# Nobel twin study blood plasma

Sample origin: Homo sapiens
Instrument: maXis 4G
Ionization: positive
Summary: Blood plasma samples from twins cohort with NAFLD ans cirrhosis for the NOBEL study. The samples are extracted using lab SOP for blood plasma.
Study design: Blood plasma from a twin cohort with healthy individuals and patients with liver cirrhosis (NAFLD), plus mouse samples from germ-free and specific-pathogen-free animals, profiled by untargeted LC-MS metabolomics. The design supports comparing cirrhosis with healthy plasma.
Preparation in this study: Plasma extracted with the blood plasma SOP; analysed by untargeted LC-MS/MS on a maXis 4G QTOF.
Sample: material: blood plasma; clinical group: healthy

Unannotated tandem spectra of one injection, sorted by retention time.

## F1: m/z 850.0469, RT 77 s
808.0034; 100.0
850.0447; 29.7
675.9758; 22.2
471.9501; 17.8
809.9984; 13.5
705.1070; 11.9
809.0063; 11.5
319.9399; 11.2
237.9300; 10.7
320.9300; 10.5
250.9158; 10.0
655.9597; 10.0
122.0586; 9.6
92.0015; 8.9
299.9372; 8.9
149.0192; 8.4
266.9990; 8.4
797.1566; 8.4

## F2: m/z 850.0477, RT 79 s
808.0016; 100.0
850.0518; 18.0
218.9733; 12.9
808.9501; 10.4
166.0950; 10.2
228.9042; 9.1
258.9592; 9.1
498.1391; 9.1
661.8955; 8.9
808.9961; 8.7
227.9239; 8.5
411.9317; 8.5
600.0305; 8.5
626.1179; 7.6
359.9431; 7.4
563.9811; 6.8
693.9870; 6.8
156.9939; 6.6

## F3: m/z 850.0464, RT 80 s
808.0016; 100.0
546.0206; 13.0
809.0084; 12.7
218.9725; 12.3
423.0272; 8.3
245.9393; 7.9
496.9230; 7.9
584.9397; 7.3
342.0337; 7.0
564.9636; 7.0
288.1253; 6.6
132.9845; 6.4
151.0366; 6.2
469.9901; 6.2
256.9661; 6.1
378.0510; 6.1
635.9764; 6.1
695.9797; 5.9

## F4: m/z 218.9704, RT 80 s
122.0590; 100.0
118.9439; 10.2
218.9710; 9.1
206.9188; 8.6
179.0145; 8.2
145.0677; 8.0
84.9571; 7.3
140.0691; 7.3
173.1004; 6.4
158.0912; 6.2
106.9925; 5.9
164.9875; 5.9
191.0029; 5.9
191.1241; 5.9
97.9685; 5.7
157.0746; 5.5
126.9143; 5.3
190.9623; 5.3

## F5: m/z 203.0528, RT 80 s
159.9693; 100.0
118.9426; 92.7
136.9527; 40.5
160.9657; 38.2
184.9722; 26.8
161.0132; 20.9
176.9761; 19.1
176.9321; 17.7
143.9971; 17.3
176.0195; 16.8
163.0289; 16.4
84.9632; 15.9
85.9572; 15.9
98.9723; 15.0
142.9670; 14.1
148.9815; 13.2
181.0374; 13.2
158.0137; 12.7

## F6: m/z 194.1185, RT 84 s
194.1205; 100.0
135.0526; 37.9
136.0475; 32.8
151.9532; 23.8
133.0875; 16.7
180.9691; 12.9
89.0597; 12.2
133.0303; 12.2
181.0597; 11.9
111.0744; 10.6
164.9818; 10.6
149.0475; 9.3
181.8795; 8.4
121.1039; 8.0

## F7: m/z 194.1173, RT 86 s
135.0453; 100.0
86.0956; 33.9
164.9896; 27.8
149.0487; 24.1
151.9504; 23.4
178.9610; 22.8
139.0672; 22.2
159.1144; 21.0
177.0646; 21.0
108.0095; 19.8
113.0249; 16.7
83.0199; 16.0
108.9623; 13.6

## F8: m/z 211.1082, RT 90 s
211.1104; 100.0
152.0586; 11.8
99.0034; 8.7
126.9972; 6.8
128.0265; 6.8
96.0645; 6.5
151.0524; 5.6
185.1057; 5.4
110.0706; 4.9
160.9949; 4.7
171.0838; 4.7
84.0791; 4.6
109.0628; 4.6
194.0421; 4.3
164.9625; 3.8
86.0621; 3.1
168.9978; 3.1
149.0159; 2.6

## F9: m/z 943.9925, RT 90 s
943.9955; 100.0
80.9466; 18.6
305.0794; 17.1
276.0515; 13.7
569.4644; 13.4
231.0829; 12.9
583.9814; 12.9
284.1190; 12.6
447.1576; 12.3
265.9387; 12.0
151.0613; 11.7
389.0574; 11.7
821.2688; 11.7
204.0334; 10.9
339.0817; 10.0
742.0424; 10.0
201.0519; 9.7
246.1105; 9.7

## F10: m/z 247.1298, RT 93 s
247.1312; 100.0
201.1262; 56.7
86.0949; 53.1
132.0993; 24.3
145.0025; 10.5
124.0868; 10.0
207.0032; 9.1
230.1182; 8.0
181.0828; 7.2
75.0263; 7.1
132.9970; 6.7
202.1409; 6.6
216.1180; 6.6
104.0542; 6.4
139.1112; 6.3
121.0305; 6.1
162.9924; 6.1
100.9377; 6.0

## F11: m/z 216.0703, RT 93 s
138.0533; 100.0
198.0769; 83.4
153.0810; 54.4
122.0592; 39.0
152.9987; 24.3
127.0787; 20.6
136.0396; 19.1
97.0270; 16.5
155.0679; 15.4
168.0626; 14.0
185.1221; 14.0
153.0360; 13.6
116.0782; 13.2
144.9539; 13.2
146.0027; 12.9
149.0598; 12.9
109.0220; 12.5
144.1012; 12.5

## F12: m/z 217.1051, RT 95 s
217.1045; 100.0
153.0777; 11.8
198.0771; 10.5
138.0540; 6.6
181.0733; 4.2
116.0653; 3.2
152.9964; 2.4
165.0621; 2.0
97.0051; 1.8
157.0034; 1.6
112.9900; 1.6
183.1062; 1.5
109.0638; 1.5
163.0589; 1.5
181.0468; 1.5
170.0542; 1.4
170.0783; 1.4
184.9975; 1.4

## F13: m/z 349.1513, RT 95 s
156.0766; 100.0
169.0471; 56.8
110.0720; 14.6
157.0798; 7.4
152.0710; 4.8
217.0296; 4.7
194.0807; 4.2
181.0804; 3.9
170.0180; 3.5
182.0777; 2.7
171.0527; 2.3
168.0705; 2.1

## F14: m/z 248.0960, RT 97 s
201.1261; 100.0
231.0678; 70.0
229.1217; 34.9
132.1037; 28.3
107.0528; 21.0
153.0556; 18.6
202.1332; 13.7
86.0953; 13.0
212.0932; 13.0
222.0584; 12.3
171.0656; 11.6
208.1235; 11.1
184.1197; 10.4
99.0057; 10.1
141.0352; 10.1
121.0665; 9.7
130.9878; 9.2
233.0316; 9.2

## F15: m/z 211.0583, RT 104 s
211.0599; 100.0
194.0650; 13.4
187.0081; 13.1
105.0681; 12.3
129.9605; 12.3
131.0818; 11.5
172.1097; 11.2
125.0620; 11.0
125.9864; 10.7
148.1139; 10.7
112.0845; 9.6
193.0407; 9.4
141.1018; 9.1
123.0806; 8.8
132.9878; 8.8
195.1243; 8.6
197.0815; 8.6
123.0129; 8.3

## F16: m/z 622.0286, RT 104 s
622.0293; 100.0
540.0123; 10.7
393.9746; 5.6
317.0846; 4.3
331.9483; 4.3
207.9831; 4.2
290.9323; 4.1
287.9492; 3.9
329.9531; 3.9
245.9309; 3.8
206.9636; 3.8
254.9274; 3.5
246.9201; 3.5
243.9401; 3.3
311.9457; 3.2
475.9908; 3.2
619.5723; 3.2
229.9151; 3.2

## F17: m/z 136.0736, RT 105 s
136.0733; 100.0
106.9878; 13.1
102.9825; 12.4
112.0071; 12.0
124.9668; 12.0

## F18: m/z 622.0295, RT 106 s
622.0309; 100.0
540.0034; 11.4
175.0339; 6.0
274.9266; 5.3
311.9511; 4.1
227.9279; 4.0
247.9363; 3.7
455.9745; 3.7
268.9366; 3.5
291.9383; 3.5
187.1079; 3.3
413.9722; 3.2
393.9743; 3.1
477.9756; 3.0
186.9617; 2.9
393.0265; 2.9
229.9212; 2.7
289.9362; 2.7

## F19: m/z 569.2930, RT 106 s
569.3000; 100.0
129.1030; 28.7
440.2118; 23.8
130.0831; 22.0
195.1211; 18.8
181.0793; 14.8
232.0805; 14.5
145.0578; 13.6
200.1506; 13.6
319.1372; 12.8
395.4804; 12.5
511.2722; 11.6
159.0615; 11.3
227.1096; 11.3
282.9702; 11.0
288.0632; 10.7
84.0794; 10.4
130.9981; 10.4

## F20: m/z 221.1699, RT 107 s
221.1698; 100.0
102.0932; 15.8
123.1151; 15.3
81.0721; 8.5
145.8088; 7.1
179.0859; 5.9
159.0856; 5.8
143.0575; 5.5
174.9903; 5.5
84.0790; 5.2
205.1129; 4.7
163.0318; 4.6
137.9589; 4.5
164.0659; 4.5
121.1021; 4.3
190.1518; 4.2
171.0325; 4.1
160.0719; 3.8

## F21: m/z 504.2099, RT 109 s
384.1646; 100.0
152.0815; 88.6
504.2106; 74.3
468.1867; 38.5
385.1700; 31.9
342.1584; 25.9
469.2021; 13.3
110.0691; 11.6
486.2075; 11.6
216.0755; 11.5
236.1060; 10.0
153.0846; 9.3
205.0974; 9.3
270.1319; 9.0
502.1243; 8.8
170.0577; 8.6
502.2530; 8.5
211.1483; 8.2

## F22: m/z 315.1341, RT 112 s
212.1062; 100.0
210.0895; 69.5
268.0892; 55.2
224.1089; 47.5
254.1239; 47.1
298.1120; 43.9
240.1058; 40.8
183.0987; 39.9
197.0851; 38.1
239.0970; 38.1
270.1114; 35.9
227.1187; 34.5
282.1168; 32.7
182.0930; 30.5
194.0836; 28.7
267.1434; 28.3
195.0790; 27.8
254.1035; 27.4

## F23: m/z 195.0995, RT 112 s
195.0994; 100.0
169.1350; 6.1
150.0061; 4.4
152.0601; 4.2
84.9606; 4.0
113.9854; 3.9
131.0340; 3.7
100.0780; 3.6
144.0306; 3.5
134.0679; 3.4
135.0431; 3.4
93.0561; 3.2
153.0859; 3.1
177.1242; 3.1
141.1386; 3.0
86.0968; 2.9
152.9621; 2.8
178.0807; 2.7

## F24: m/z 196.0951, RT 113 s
196.0960; 100.0
169.1324; 36.4
154.0726; 16.9
105.0352; 13.8
77.0395; 7.4
149.0118; 7.4
134.9851; 7.1
142.9824; 5.7
150.0926; 5.6
106.0342; 5.2
179.1137; 5.2
180.0702; 5.2
173.0233; 4.9
149.0738; 4.7
174.9735; 4.7
132.0462; 4.5
125.0695; 4.3
152.0951; 4.3

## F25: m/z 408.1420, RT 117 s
217.0703; 100.0
320.1082; 51.8
235.0828; 21.4
241.0777; 7.2
218.0733; 6.9
321.1124; 6.1
195.0915; 5.6
232.0694; 4.0
287.0993; 3.1
269.0557; 3.0
217.0327; 2.4
265.1298; 2.2
329.1093; 2.0

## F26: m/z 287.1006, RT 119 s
287.1037; 100.0
201.1227; 20.0
285.1261; 16.6
223.0705; 12.9
155.0663; 11.9
125.0583; 10.9
213.0652; 10.4
212.0919; 9.9
285.2888; 9.9
249.0386; 9.2
139.1557; 8.9
221.0601; 8.7
227.1136; 8.4
147.0440; 7.9
207.0214; 7.7
251.1037; 6.9
284.0461; 6.9
200.0898; 6.7

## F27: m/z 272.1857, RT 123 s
272.1874; 100.0
137.0606; 12.2
123.1124; 9.8
192.0760; 7.3
115.0293; 6.8
108.0937; 5.7
140.1477; 5.0
152.1105; 4.9
101.0569; 4.8
176.9926; 4.8
211.0962; 4.8
121.1010; 4.6
229.0489; 4.5
170.9183; 4.4
197.0785; 4.4
201.1373; 4.4
122.0629; 4.1
156.0787; 4.1

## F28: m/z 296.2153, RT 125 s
296.2135; 100.0
234.1157; 27.9
265.1079; 26.1
165.0613; 23.6
193.9090; 18.2
193.0216; 17.5
221.1918; 15.4
98.0942; 14.3
189.0467; 14.3
145.0391; 13.2
199.0739; 13.2
247.2450; 13.2
255.0463; 13.2
94.0402; 12.5
112.1047; 12.5
79.0619; 12.1
85.1061; 12.1
162.0562; 12.1

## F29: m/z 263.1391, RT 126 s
263.1409; 100.0
120.0783; 10.7
241.1314; 10.5
166.0826; 7.9
130.0502; 7.0
199.0434; 7.0
219.1424; 6.5
245.1267; 6.4
115.0728; 6.2
123.0820; 6.2
178.9878; 6.2
227.1245; 6.2
107.0507; 5.8
121.0835; 5.8
219.0772; 5.8
144.0716; 5.7
146.1773; 5.5
169.0811; 5.5

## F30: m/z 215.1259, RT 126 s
215.1261; 100.0
203.0709; 9.8
155.0662; 7.7
84.9594; 6.1
124.0838; 5.7
192.0420; 5.7
181.0903; 5.4
181.1178; 5.2
154.0971; 5.1
95.0780; 4.5
189.9691; 4.4
78.0521; 4.2
131.9268; 3.1
